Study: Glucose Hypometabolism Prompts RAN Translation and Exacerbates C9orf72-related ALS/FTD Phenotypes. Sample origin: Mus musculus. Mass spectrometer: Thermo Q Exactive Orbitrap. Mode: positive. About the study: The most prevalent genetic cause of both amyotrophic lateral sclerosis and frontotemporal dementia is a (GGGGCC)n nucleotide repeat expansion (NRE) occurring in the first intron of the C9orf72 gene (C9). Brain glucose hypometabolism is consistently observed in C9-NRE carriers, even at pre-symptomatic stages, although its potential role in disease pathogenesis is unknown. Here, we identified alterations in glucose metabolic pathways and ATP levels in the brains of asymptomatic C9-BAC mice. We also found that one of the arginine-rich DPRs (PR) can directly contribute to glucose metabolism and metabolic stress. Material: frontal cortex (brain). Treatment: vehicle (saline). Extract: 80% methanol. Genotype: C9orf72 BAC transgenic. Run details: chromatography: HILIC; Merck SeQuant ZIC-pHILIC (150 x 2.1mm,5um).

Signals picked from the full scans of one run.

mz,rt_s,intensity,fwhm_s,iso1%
202.216,237,5.3e4,40,-
126.066,237,3.4e4,181,-
134.071,237,3.1e4,104,-
192.138,241,3.2e4,30,-
266.210,242,1.7e5,38,19
146.018,242,3.9e4,216,-
140.070,242,3.8e4,56,-
140.081,243,1.7e5,18,-
118.122,243,9.7e4,20,-
256.132,243,3.1e4,35,-
302.195,243,2.7e4,42,-
202.143,245,2.0e4,80,-
188.143,249,1.9e4,38,-
170.081,253,6.7e4,19,-
191.121,253,6.0e4,34,-
394.351,253,1.9e4,162,-
136.112,256,8.3e4,42,-
246.242,256,2.2e4,81,-
164.143,257,1.6e5,33,14
174.148,257,1.2e5,25,11
86.023,260,3.7e4,92,-
128.081,260,2.2e4,73,-
252.195,261,9.3e4,41,16
252.108,263,1.6e5,26,-
100.039,263,4.9e4,86,-
217.153,263,2.9e4,42,-
181.096,264,2.7e4,54,-
329.214,264,2.2e4,27,-
130.153,264,2.1e4,35,-
233.914,265,2.3e4,54,-
122.547,267,2.4e4,16,-
211.126,268,6.3e4,18,-
162.008,268,3.2e4,55,-
178.122,269,1.2e5,23,-
328.210,269,1.1e5,27,-
167.081,269,9.1e4,38,-
204.994,269,7.3e4,179,-
162.127,269,4.0e4,29,-
142.086,271,9.1e4,24,-
212.072,271,2.7e4,12,-
191.081,271,2.3e4,26,-
213.113,271,2.1e4,98,-
121.050,273,2.1e4,15,-
130.164,276,4.7e4,24,-
127.061,276,2.0e4,73,-
200.139,277,3.1e4,16,-
248.163,280,3.6e4,74,-
162.058,280,2.4e4,16,-
212.148,282,3.8e4,60,-
156.998,282,3.1e4,15,-
162.076,282,2.6e4,35,-
186.127,283,2.4e4,35,-
155.154,283,2.2e4,31,-
194.153,284,1.1e5,28,-
118.122,284,1.1e5,19,-
244.153,284,8.2e4,23,-
266.138,284,3.3e4,19,-
81.047,284,2.3e4,10,-
104.070,286,3.7e5,114,-
109.076,286,2.9e4,162,-
152.948,286,2.1e4,56,-
297.082,287,1.6e5,16,12
319.063,287,6.4e4,15,-
273.072,288,9.5e4,15,13
111.044,288,2.0e4,20,-
222.004,290,4.9e4,88,-
264.158,290,2.0e4,24,-
173.080,291,3.2e5,16,7
155.070,291,6.9e4,15,-
240.101,292,3.7e5,20,17
238.179,292,2.6e5,41,14
174.185,292,1.1e5,29,-
201.138,292,4.8e4,29,-
314.180,292,3.3e4,16,-
127.061,292,2.1e4,12,-
284.163,294,4.1e4,29,-
250.179,294,2.6e4,48,-
88.112,294,2.4e4,171,-
235.912,294,2.3e4,49,-
377.144,295,5.8e4,23,-
139.017,295,2.9e4,166,-
182.031,296,4.1e4,106,-
150.112,299,3.3e5,16,-
168.945,300,3.1e4,90,-
154.122,300,3.0e4,33,-
183.061,300,2.7e4,26,-
200.106,300,2.2e4,29,-
144.927,302,6.5e4,98,-
316.079,302,2.9e4,9,-
208.074,302,2.5e4,56,-
611.182,302,2.5e4,57,-
383.216,302,2.4e4,32,-
169.133,302,2.0e4,16,-
210.112,303,7.8e4,41,-
415.264,303,5.3e4,16,-
669.138,303,3.7e4,5,-
176.139,303,2.9e4,35,-
193.133,303,2.6e4,21,-
392.286,303,2.6e4,36,-
176.143,303,2.3e4,52,-
216.195,303,2.3e4,10,-
372.076,304,2.9e5,15,8
268.152,304,6.7e4,8,-
188.127,304,5.0e4,16,-
199.038,304,4.4e4,73,-
293.169,304,4.1e4,10,-
170.117,304,4.0e4,34,-
116.143,304,3.1e4,14,-
257.148,304,2.9e4,6,-
184.107,304,2.7e4,41,-
160.132,305,1.3e5,10,-
390.086,305,1.0e5,12,-
218.211,305,7.6e4,28,-
371.079,305,6.7e4,9,-
494.016,305,5.3e4,9,-
111.091,305,4.6e4,11,-
366.070,307,4.7e4,6,-
233.151,307,3.2e4,14,-
441.268,307,2.5e4,7,-
164.106,308,8.4e4,15,-
234.158,308,6.8e4,13,-
132.076,308,6.2e4,8,-
143.117,308,6.1e4,4,-
268.007,308,5.6e4,6,-
268.135,309,1.9e5,23,-
144.138,309,1.2e5,17,-
840.246,309,9.7e4,11,-
203.138,309,8.9e4,17,-
165.136,309,5.0e4,9,-
146.117,309,4.8e4,12,-
102.127,310,2.9e5,11,-
84.063,310,2.8e5,239,-
160.133,310,1.8e5,9,-
85.027,310,5.0e4,12,-
136.053,310,2.9e4,10,-
311.113,311,1.6e5,23,-
588.151,311,1.3e5,5,-
206.991,311,6.7e4,13,-
135.054,311,3.0e4,47,-
190.122,311,2.7e4,23,-
268.131,313,3.2e5,19,-
481.185,313,1.1e5,17,-
564.169,313,9.7e4,11,-
586.151,313,6.7e4,8,-
583.175,313,3.3e4,5,-
542.188,314,2.2e5,17,-
461.179,314,1.2e5,7,-
350.093,314,1.1e5,20,-
133.048,314,3.8e4,18,-
573.145,314,3.6e4,8,-
71.011,314,2.2e4,17,-
565.166,315,3.7e5,15,-
160.061,315,1.5e5,23,-
73.028,315,8.8e4,14,-
146.165,315,7.2e4,6,-
71.012,315,4.6e4,18,-
164.055,315,3.4e4,19,-
248.169,316,2.0e5,163,-
514.191,316,8.6e4,23,-
257.112,316,6.8e4,17,-
237.166,317,1.9e5,20,-
407.097,317,1.1e5,19,-
159.157,317,9.5e4,196,-
172.115,317,8.7e4,35,-
587.148,318,2.7e5,17,-
134.117,318,2.0e5,13,-
136.055,318,1.5e5,25,-
268.143,318,1.5e5,17,-
268.152,318,1.3e5,15,-
178.071,318,1.0e5,20,-
633.166,318,9.0e4,9,-
366.071,318,6.9e4,13,-
151.086,318,3.8e4,7,-
112.086,320,3.0e5,33,-
214.090,320,1.5e5,25,-
250.050,320,1.2e5,15,-
566.168,320,9.4e4,14,-
162.127,320,3.3e4,10,-
270.146,321,2.8e5,28,-
136.066,321,2.2e5,10,-
268.067,321,1.4e5,19,-
293.102,321,1.4e5,25,-
136.054,321,9.1e4,18,-
138.067,321,3.2e4,10,-
233.148,321,3.2e4,12,-
224.163,322,2.2e5,32,11
258.108,322,1.4e5,11,-
139.050,322,1.3e5,11,-
150.054,322,8.8e4,57,-
190.107,322,4.5e4,28,-
210.087,323,1.3e5,17,-
119.035,323,1.1e5,20,-
390.087,323,9.4e4,11,-
313.113,323,5.5e4,9,-
448.073,323,5.3e4,24,-
79.989,323,4.8e4,12,-
136.111,324,1.6e5,16,-
112.050,324,1.1e5,13,-
194.084,324,8.4e4,28,-
316.160,324,6.1e4,8,-
146.018,324,6.0e4,54,-
239.138,324,5.0e4,51,-
371.079,324,4.4e4,13,-
185.114,324,4.4e4,4,-
127.050,324,4.2e4,15,-
165.102,324,4.2e4,10,-
192.137,324,4.1e4,20,-
145.133,324,3.9e4,12,-
347.148,326,3.6e5,9,-
276.179,326,1.9e5,11,-
127.086,326,6.4e4,10,-
148.060,326,5.1e4,82,-
230.211,326,4.4e4,9,-
173.128,326,3.5e4,16,-
128.953,327,3.5e5,35,-
157.097,327,4.1e4,12,-
168.945,327,3.6e4,14,-
316.079,327,3.3e4,14,-
170.092,327,3.2e4,5,-
232.169,327,3.2e4,18,-
184.107,327,2.8e4,4,-
210.111,327,2.7e4,5,-
187.122,327,2.5e4,11,-
115.069,328,3.3e5,5,-
146.081,328,4.6e4,18,-
176.139,328,4.5e4,15,-
144.101,328,4.4e4,11,-
400.242,328,4.4e4,20,-
158.043,328,4.2e4,12,-
371.166,329,5.8e4,6,-
211.126,329,4.4e4,17,-
169.097,329,3.9e4,10,-
136.071,329,3.8e4,7,-
222.148,329,3.2e4,18,-
290.267,329,3.1e4,9,-
163.086,329,2.6e4,11,-
104.070,331,3.6e5,15,-
381.161,331,2.4e5,9,20
196.096,331,1.9e5,15,14
314.090,331,1.1e5,13,-
266.195,331,8.6e4,15,-
274.164,331,6.8e4,13,-
125.090,331,5.3e4,17,-
193.143,331,3.4e4,71,-
136.021,331,2.8e4,14,-
239.009,331,2.8e4,6,-
147.055,331,2.6e4,10,-
253.127,331,2.6e4,6,-
257.148,331,2.4e4,11,-
174.185,331,2.2e4,11,-
136.103,331,2.0e4,6,-
158.190,331,2.0e4,10,-
249.120,332,3.2e5,10,11
136.111,332,1.3e5,12,-
244.931,332,2.8e4,8,-
316.186,332,2.4e4,8,-
199.107,332,2.1e4,12,-
126.066,333,5.0e4,14,-
254.174,333,4.4e4,30,-
270.154,333,3.7e4,13,-
86.023,333,2.2e4,13,-
144.927,334,7.5e4,29,-
114.078,334,5.6e4,8,-
96.063,334,4.1e4,76,-
284.170,334,3.3e4,13,-
684.199,334,2.7e4,15,-
188.127,336,4.3e4,18,-
170.117,336,3.9e4,10,-
169.133,336,3.2e4,15,-
213.112,336,2.6e4,15,-
355.171,336,2.3e4,10,-
438.377,336,2.0e4,26,-
190.122,336,1.9e4,9,-
154.049,336,1.9e4,14,-
114.061,337,2.8e5,10,-
199.122,337,7.6e4,23,-
248.163,337,5.0e4,26,-
247.003,337,3.0e4,21,-
206.153,337,2.3e4,8,-
270.169,338,2.4e5,14,18
178.122,338,1.8e5,26,7
146.123,338,1.2e5,16,-
86.071,338,1.2e5,16,-
210.133,338,5.5e4,15,-
271.091,338,4.5e4,13,-
231.144,338,4.5e4,8,-
146.109,338,4.2e4,14,-
440.069,338,4.2e4,6,-
148.124,338,3.9e4,17,-
219.012,338,3.7e4,14,-
83.063,338,3.5e4,10,-
218.050,338,3.4e4,13,-
111.091,338,2.9e4,45,-
112.039,338,2.7e4,40,-
242.011,338,2.7e4,8,-
106.065,338,2.6e4,12,-
354.283,338,2.5e4,20,-
186.091,340,7.7e4,18,-
289.046,340,6.6e4,12,-
203.138,340,4.4e4,10,-
199.056,340,3.8e4,9,-
438.072,340,3.7e4,12,-
291.044,340,3.2e4,9,-
94.065,340,2.9e4,13,-
154.020,340,2.8e4,9,-
240.032,340,2.6e4,8,-
265.080,340,2.4e4,6,-
177.074,341,3.0e5,13,-
152.021,341,2.7e5,14,-
155.092,341,2.5e5,14,-
158.029,341,9.0e4,13,-
176.037,341,3.0e4,12,-
217.014,342,6.9e4,16,-
243.144,342,5.3e4,10,-
173.116,342,3.9e4,14,-
146.125,342,3.8e4,16,-
253.060,342,3.3e4,12,-
294.036,342,3.0e4,6,-
106.049,342,2.9e4,15,-
127.061,342,2.8e4,17,-
159.099,342,2.5e4,14,-
198.127,342,2.4e4,49,-
239.148,342,2.1e4,19,-
87.044,343,1.1e5,10,-
153.102,343,3.2e4,37,-
166.054,343,2.9e4,42,-
360.154,343,2.4e4,9,-
192.101,343,2.3e4,24,-
205.063,343,2.3e4,8,-
170.096,345,2.2e5,26,12
148.042,345,8.7e4,13,-
222.004,345,7.4e4,26,-
147.114,345,7.1e4,16,-
115.072,345,6.4e4,16,-
279.130,345,5.6e4,16,-
216.160,345,2.8e4,24,-
262.980,345,2.5e4,17,-
178.077,345,2.4e4,9,-
193.133,345,2.3e4,17,-
166.072,346,2.1e5,17,6
163.123,346,4.3e4,17,-
153.065,346,4.0e4,52,-
135.055,346,2.7e4,59,-
218.123,346,2.7e4,9,-
377.227,346,2.6e4,7,-
134.096,346,2.6e4,35,-
210.112,346,2.3e4,10,-
181.133,346,2.2e4,22,-
173.078,346,2.0e4,19,-
160.169,346,1.9e4,9,-
162.008,347,3.8e4,27,-
145.985,347,2.6e4,21,-
685.200,347,2.0e4,10,-
322.909,349,3.9e4,16,-
206.027,349,2.5e4,18,-
294.143,349,2.5e4,17,-
130.122,350,3.0e5,17,7
150.091,350,2.7e5,15,-
159.065,350,2.7e4,8,-
152.056,350,2.0e4,25,-
371.042,350,1.9e4,10,-
146.980,351,2.0e5,45,-
366.151,351,9.4e4,9,-
208.096,351,6.6e4,14,-
251.113,351,3.1e4,8,-
83.063,351,3.0e4,14,-
394.351,351,2.4e4,15,-
98.060,351,2.1e4,44,-
384.070,353,5.0e4,18,-
131.081,353,4.9e4,55,-
349.060,353,4.2e4,18,-
311.021,353,3.7e4,19,-
381.162,353,3.5e4,10,-
373.022,353,2.3e4,14,-
134.044,353,2.2e4,17,-
106.971,353,1.9e4,14,-
325.153,354,1.2e5,9,-
275.074,354,6.3e4,10,-
268.118,354,5.9e4,17,-
213.159,354,2.7e4,32,-
204.086,354,2.2e4,12,-
124.052,354,1.9e4,12,-
196.107,355,2.5e5,12,11
216.170,355,1.8e5,12,-
186.123,355,1.6e5,70,10
268.131,355,8.1e4,12,-
134.081,355,7.7e4,13,-
132.076,355,5.4e4,23,-
113.034,355,4.9e4,15,-
305.013,355,4.4e4,18,-
323.137,355,4.2e4,8,-
311.145,355,4.0e4,13,-
339.140,355,3.3e4,8,-
470.990,355,2.6e4,14,-
477.174,355,2.5e4,8,-
258.093,355,2.4e4,5,-
117.065,355,2.4e4,24,-
368.092,355,2.3e4,12,-
181.096,355,2.0e4,27,-
289.039,356,2.8e5,17,11
